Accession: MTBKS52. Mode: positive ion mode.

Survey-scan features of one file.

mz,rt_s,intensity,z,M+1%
467.266,911,8.9e1,-,-
111.014,912,8.3e2,-,-
139.987,913,2.0e2,-,-
112.014,914,4.5e2,-,-
111.521,916,1.5e2,-,-
184.984,916,1.2e2,-,-
112.517,916,9.8e1,-,-
591.252,917,2.4e2,-,-
589.235,919,2.1e2,-,-
140.994,919,8.9e1,-,-
143.960,921,1.1e2,-,-
582.201,921,1.1e2,1,46
423.308,921,9.7e1,-,-
593.263,921,2.3e3,1,36
592.260,921,1.9e2,-,-
441.317,921,1.0e2,-,-
441.317,933,1.4e2,-,-
141.984,933,8.7e1,-,-
593.266,937,1.2e2,1,34
600.409,939,1.2e2,1,61
338.338,943,3.5e2,1,26
406.326,943,2.4e2,-,-
571.393,944,1.5e2,-,-
384.346,944,1.0e2,-,-
395.218,950,3.1e2,1,24
354.192,950,9.0e1,-,-
711.456,954,2.8e2,1,46
737.472,957,9.2e1,-,-
813.504,959,1.4e2,1,53
284.288,960,9.3e2,1,29
600.409,963,2.0e2,1,56
367.277,964,9.8e2,-,-
349.271,964,2.6e2,-,-
389.260,964,2.2e2,-,-
311.305,965,1.2e3,1,13
293.281,965,3.0e2,1,22
368.285,965,2.5e2,-,-
310.730,965,2.5e2,-,-
619.603,965,2.1e2,1,56
310.809,965,1.8e2,-,-
